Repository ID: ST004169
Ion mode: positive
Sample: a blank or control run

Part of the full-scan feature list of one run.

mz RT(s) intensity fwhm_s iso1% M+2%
664.462 99 2.5e5 10 41 -
488.358 99 2.4e5 11 33 -
851.251 99 2.3e5 24 73 36
444.331 99 2.1e5 11 25 -
708.488 99 1.9e5 10 30 -
190.071 99 1.7e5 10 - -
141.113 99 1.5e5 67 - -
406.138 99 1.1e5 8 - -
752.514 99 1.1e5 10 42 -
355.069 99 1.1e5 12 - -
248.059 99 1.1e5 10 - -
558.134 99 9.7e4 10 54 -
532.384 101 2.7e5 11 33 -
432.250 101 2.3e5 12 26 -
850.250 101 2.2e5 24 - -
308.206 101 1.3e5 7 - -
400.305 101 1.2e5 9 - -
185.165 101 1.0e5 61 - -
387.192 103 6.3e5 12 18 -
404.219 103 3.7e5 12 22 -
296.206 103 2.3e5 10 - -
279.180 104 2.0e5 10 - -
536.165 104 1.6e5 22 - -
309.227 104 1.1e5 8 - -
90.092 106 4.8e5 11 - -
114.092 106 4.5e5 37 - -
123.081 106 2.4e5 10 - -
251.185 108 5.1e5 8 12 5
113.108 108 4.3e5 26 - -
149.117 108 2.5e5 8 - -
163.133 108 1.4e5 8 - -
166.144 108 1.3e5 10 - -
169.086 108 1.2e5 14 - -
83.061 110 3.6e6 8 - -
135.102 110 2.0e5 12 - -
90.055 110 1.7e5 98 - -
244.190 112 1.6e5 8 - -
158.117 112 1.3e5 16 - -
226.180 112 1.2e5 8 - -
610.183 112 1.0e5 41 56 -
123.055 115 7.1e5 16 - -
88.076 115 6.7e5 34 - -
193.143 115 1.4e5 8 - -
122.097 117 4.1e5 10 - -
166.097 117 2.2e5 14 9 9
300.201 117 1.2e5 8 - -
156.138 117 1.2e5 10 - -
247.166 119 1.2e6 8 14 -
195.123 119 6.6e5 22 - -
122.081 119 5.3e5 32 - -
192.159 119 3.1e5 10 - -
239.149 119 1.7e5 8 - -
144.102 119 1.6e5 12 - -
212.149 119 1.4e5 20 - -
140.107 119 1.2e5 28 - -
256.175 119 9.9e4 8 - -
95.061 121 7.5e5 37 - -
124.087 121 7.0e5 29 6 -
88.051 121 3.9e5 32 - -
130.159 121 3.4e5 14 - -
138.091 121 1.9e5 20 10 -
165.113 121 1.9e5 140 7 -
212.095 123 5.8e6 445 7 4
118.086 123 5.3e6 96 - -
171.113 123 1.4e6 69 9 -
129.077 123 1.0e6 161 - -
104.071 123 6.8e5 90 5 -
112.087 123 5.8e5 89 - -
89.035 123 5.4e5 62 3 -
127.062 123 4.7e5 35 - -
186.124 123 3.8e5 122 10 13
125.071 123 2.5e5 49 8 -
202.180 123 1.7e5 132 13 -
84.081 124 4.2e5 8 - -
151.096 124 1.7e5 28 9 -
141.113 124 1.6e5 17 9 -
100.112 124 1.2e5 28 - -
83.061 126 4.3e6 22 - -
114.092 126 6.1e5 18 - -
113.108 130 4.0e5 80 - -
151.096 130 1.4e5 123 11 -
100.076 130 1.3e5 69 - -
208.154 132 1.9e5 33 10 -
181.026 132 1.1e5 16 - -
83.061 134 3.6e6 8 - -
198.052 134 1.1e5 14 - -
74.097 138 3.1e5 165 - -
95.061 140 7.7e5 20 - -
122.081 140 5.4e5 27 - -
112.087 140 4.5e5 47 - -
141.113 140 1.7e5 34 - -
90.092 142 5.8e5 49 - -
100.076 148 1.0e5 43 - -
81.045 152 9.9e5 17 - -
130.086 153 1.4e5 59 8 -
123.055 155 7.8e5 65 - -
95.061 155 6.9e5 20 - -
83.061 157 3.8e6 19 6 -
88.076 164 7.0e5 24 - -
97.040 166 4.6e5 88 - -
247.166 170 2.7e5 179 - -
95.061 171 6.8e5 9 - -
124.087 171 3.8e5 157 - -
127.061 173 3.3e5 11 - -
141.113 175 1.6e5 19 - -
95.024 175 1.2e5 222 - -
132.102 177 6.5e5 534 - -
104.107 177 4.1e5 12 - -
82.053 177 4.0e5 19 - -
122.081 179 5.5e5 58 - -
127.061 179 3.2e5 10 - -
165.113 179 1.6e5 165 10 -
123.079 179 1.2e5 242 - -
89.035 181 4.2e5 10 - -
112.087 181 3.8e5 31 - -
101.071 183 4.7e5 83 5 -
130.159 185 3.2e5 16 - -
171.149 189 1.1e6 20 9 -
95.061 189 7.3e5 17 - -
104.107 189 2.6e5 17 - -
122.097 189 2.4e5 16 - -
84.064 189 2.3e5 33 - -
129.077 191 7.5e5 12 - -
88.076 193 7.0e5 24 - -
90.055 193 1.8e5 81 9 -
89.035 195 4.5e5 30 - -
97.040 201 4.6e5 17 - -
130.159 201 3.1e5 10 - -
112.087 209 2.9e5 22 - -
127.061 209 2.8e5 18 - -
100.112 211 1.3e5 131 - -
88.076 215 6.4e5 18 - -
123.055 217 8.0e5 81 - -
114.092 217 4.7e5 14 - -
82.053 217 4.2e5 49 - -
104.107 217 3.0e5 15 - -
141.113 217 1.5e5 41 - -
127.061 218 3.6e5 11 - -
81.045 220 1.1e6 135 - -
95.061 220 6.9e5 17 - -
90.092 220 4.7e5 9 - -
97.040 220 4.6e5 20 - -
122.097 220 2.5e5 13 - -
88.076 222 6.3e5 12 - -
100.076 226 1.0e5 601 - -
113.108 228 3.4e5 41 - -
156.991 228 1.1e5 8 - -
82.053 230 4.0e5 30 - -
104.107 230 3.4e5 43 - -
122.096 230 2.5e5 10 - -
129.077 232 7.5e5 12 - -
88.051 234 3.4e5 18 - -
117.066 234 1.8e5 51 - -
89.035 236 4.5e5 27 - -
130.159 236 3.6e5 39 - -
144.982 236 1.9e5 376 - -
112.087 238 3.8e5 18 - -
88.076 240 7.6e5 12 - -
122.097 240 2.6e5 17 - -
95.061 242 7.6e5 23 - -
113.108 246 3.8e5 15 - -
125.071 246 2.1e5 69 - -
141.113 246 1.5e5 14 - -
129.077 248 9.8e5 19 - -
90.092 248 5.5e5 41 - -
89.035 248 4.8e5 20 - -
112.087 248 4.7e5 29 - -
127.061 248 3.5e5 12 - -
90.055 248 2.0e5 124 - -
88.076 249 7.6e5 27 - -
122.081 249 5.4e5 24 - -
117.066 249 2.3e5 35 - -
118.086 258 4.9e6 84 - -
97.040 258 4.5e5 18 - -
83.061 260 4.0e6 71 6 -
122.081 260 5.3e5 26 - -
130.159 260 3.7e5 33 - -
88.051 260 3.5e5 25 - -
125.071 260 1.9e5 40 - -
87.056 260 1.3e5 64 - -
114.092 262 4.8e5 14 - -
90.092 265 5.1e5 11 - -
122.097 265 2.7e5 17 - -
123.055 269 7.8e5 16 - -
97.040 269 4.3e5 25 - -
127.062 269 3.5e5 19 - -
106.087 269 1.0e5 43 - -
104.071 273 5.8e5 53 - -
89.035 273 5.2e5 19 - -
129.077 275 9.9e5 41 5 -
83.061 277 3.2e6 8 - -
88.076 277 7.7e5 14 - -
130.159 277 3.5e5 45 - -
122.097 277 2.7e5 8 - -
88.051 279 3.6e5 22 - -
141.113 279 1.6e5 29 - -
126.091 279 1.4e5 145 - -
82.053 281 3.6e5 71 - -
101.071 285 3.3e5 39 - -
88.076 287 7.3e5 8 - -
84.081 291 1.1e5 75 - -
122.081 293 5.2e5 17 - -
97.040 293 4.2e5 39 - -
88.051 299 3.8e5 20 3 -
83.061 301 3.6e6 12 - -
129.077 301 9.2e5 47 - -
112.087 301 4.7e5 79 - -
127.062 301 3.1e5 30 - -
122.097 301 2.9e5 28 - -
117.066 301 2.0e5 18 - -
125.071 301 1.8e5 41 - -
122.081 303 5.1e5 10 - -
114.092 303 5.1e5 24 - -
123.055 309 7.1e5 53 - -
152.047 311 6.5e5 227 - -
113.108 311 3.6e5 20 - -
84.064 311 1.9e5 26 - -
90.092 313 5.8e5 47 - -
88.076 315 8.0e5 47 - -
141.113 316 1.6e5 26 - -
83.061 320 3.1e6 14 - -
122.081 320 5.0e5 14 - -
113.108 320 3.4e5 12 - -
101.071 320 3.1e5 14 - -
74.097 320 3.0e5 47 - -
117.066 320 2.2e5 10 - -
88.051 322 3.7e5 51 - -
122.097 325 3.0e5 21 - -
118.086 326 4.9e6 45 - -
90.092 328 5.7e5 6 - -
95.024 328 1.0e5 314 - -
122.097 333 3.0e5 14 - -
141.113 333 1.7e5 18 - -
84.064 334 2.0e5 14 - -
126.091 336 1.3e5 119 - -
114.092 338 4.1e5 14 - -
116.071 338 1.1e5 202 - -
104.071 340 6.4e5 110 - -
113.108 340 3.7e5 24 - -
127.062 340 2.9e5 10 - -
117.066 340 2.1e5 33 7 -
118.086 342 5.1e6 258 0 -
88.076 342 8.7e5 42 - -
123.055 342 7.4e5 75 - -
114.092 342 5.1e5 28 - -
74.097 342 3.2e5 54 - -
101.071 344 2.8e5 35 - -
141.113 344 1.9e5 20 - -
89.035 346 6.3e5 41 - -
130.159 346 4.6e5 26 - -
84.064 346 2.0e5 10 - -
125.071 346 1.8e5 67 - -
122.097 348 3.1e5 12 - -
119.090 348 2.9e5 950 - -
122.081 356 8.9e5 29 5 -
88.051 356 3.5e5 22 - -
82.053 356 3.1e5 12 - -
135.076 356 9.9e4 169 - -
95.061 358 5.8e5 8 - -
113.108 360 3.6e5 30 - -
141.113 360 1.7e5 14 - -
112.087 366 4.3e5 22 - -
83.061 370 3.3e6 28 - -
95.061 370 6.1e5 24 - -
97.040 370 4.3e5 52 - -
82.053 370 2.9e5 14 - -
101.071 372 2.4e5 43 - -
127.062 372 2.3e5 29 - -
117.066 372 1.9e5 26 - -
82.053 378 2.8e5 15 - -
83.061 380 3.3e6 10 - -
88.051 382 3.5e5 22 - -
84.081 382 1.0e5 32 - -
112.087 384 4.3e5 30 - -
130.159 384 3.9e5 30 - -
89.035 388 5.1e5 11 - -
141.113 388 1.8e5 10 - -
90.055 389 1.5e5 35 - -
88.113 391 1.7e5 242 - -
123.040 395 1.6e5 95 - -
138.066 395 1.3e5 291 - -
122.097 398 3.4e5 53 - -
127.061 398 2.2e5 12 - -
141.113 398 1.9e5 19 - -
84.081 398 9.9e4 10 - -
104.071 400 5.5e5 12 - -
130.159 400 4.0e5 14 - -
82.053 400 2.6e5 131 - -
136.062 400 2.4e5 813 - -
182.190 400 9.9e4 107 - -
88.076 402 8.1e5 24 - -
113.108 402 4.3e5 33 - -
112.087 402 4.2e5 12 - -
234.077 402 2.3e5 389 - -
157.133 402 1.4e5 391 - -
83.061 404 2.7e6 11 - -
88.051 404 3.2e5 16 - -
88.113 404 1.6e5 17 - -
90.055 406 1.4e5 34 - -
88.076 411 8.3e5 20 - -
123.055 411 6.6e5 38 - -
122.097 411 3.5e5 8 - -
117.066 411 1.9e5 26 - -
89.035 413 5.6e5 32 - -
114.092 413 5.1e5 51 - -
113.108 413 4.6e5 26 8 -
88.051 413 3.3e5 18 - -
101.071 413 2.5e5 14 - -
127.062 413 2.2e5 28 - -
88.113 417 1.7e5 24 - -
97.040 423 4.2e5 36 - -
117.066 423 1.8e5 11 - -
125.071 423 1.4e5 53 - -
89.035 425 5.2e5 28 - -
122.081 425 5.0e5 29 - -
84.081 425 1.0e5 41 - -
88.051 429 3.0e5 37 - -
127.062 429 2.0e5 75 - -
90.055 431 1.3e5 109 - -
83.061 433 2.9e6 44 - -
102.128 433 1.9e5 12 - -
88.113 433 1.6e5 27 - -
88.076 435 8.5e5 16 - -
114.092 435 5.3e5 34 - -
130.159 435 4.1e5 36 - -
112.087 435 3.8e5 18 - -
141.113 435 2.0e5 10 - -
122.081 439 4.3e5 46 - -
102.128 441 2.6e5 32 6 -
123.040 441 1.8e5 44 - -
112.087 451 4.0e5 8 - -
123.055 453 6.0e5 11 - -
130.159 455 4.2e5 26 - -
88.076 457 8.5e5 20 - -
89.035 457 4.1e5 21 - -
141.113 459 1.9e5 16 - -
101.071 463 2.0e5 14 5 -
123.055 465 5.8e5 12 - -
127.123 465 1.9e5 35 7 -
130.159 467 4.3e5 24 - -
157.133 471 2.2e5 36 10 -
101.071 471 2.0e5 20 5 -
83.061 473 2.6e6 34 - -
113.108 475 8.2e5 8 7 -
123.055 475 6.3e5 10 - -
89.035 475 3.6e5 12 - -
88.051 475 2.9e5 34 - -
88.076 477 8.9e5 36 - -
112.087 477 4.3e5 28 - -
124.087 479 2.6e5 40 - -
117.066 479 1.8e5 18 - -
125.071 479 1.4e5 268 - -
84.081 479 1.1e5 89 - -
114.092 484 5.6e5 57 - -
88.113 484 4.1e5 18 5 -
141.113 484 2.0e5 26 - -
123.055 487 6.3e5 36 - -
122.081 487 3.8e5 10 - -
117.066 487 1.9e5 18 - -
126.091 487 1.2e5 593 - -
130.159 491 3.8e5 12 - -
83.061 497 2.5e6 28 - -
122.097 497 4.3e5 12 - -
88.051 497 2.6e5 42 - -
105.043 497 1.1e5 16 - -
122.081 499 3.7e5 14 - -
151.096 499 1.3e5 261 - -
130.159 501 4.1e5 48 - -
89.035 501 2.8e5 28 - -
141.113 501 2.0e5 12 - -
135.076 501 1.3e5 165 - -
112.087 502 3.8e5 48 - -
101.071 508 1.7e5 46 - -
122.081 513 3.7e5 34 - -
95.061 515 4.6e5 100 - -
141.113 515 2.1e5 14 - -
117.066 515 1.8e5 54 - -
123.055 517 6.1e5 16 - -
114.092 517 5.4e5 14 - -
151.096 517 1.2e5 40 - -
127.062 519 1.6e5 52 - -
123.040 523 2.7e5 88 - -
104.071 524 3.2e5 16 - -
89.035 526 2.7e5 20 - -
114.092 530 5.4e5 18 - -
82.053 530 2.2e5 152 - -
88.076 532 8.4e5 10 - -
123.055 534 6.4e5 16 - -
112.087 534 3.8e5 22 - -
88.076 543 8.6e5 10 - -
124.087 543 2.2e5 28 - -
104.071 552 3.1e5 18 - -
83.061 556 2.3e6 42 - -
105.043 559 1.2e5 342 - -
112.087 561 4.0e5 10 - -
130.159 561 3.9e5 14 - -
88.051 561 2.3e5 32 - -
117.066 561 1.7e5 28 - -
101.071 561 1.6e5 20 - -
151.096 561 1.1e5 14 - -
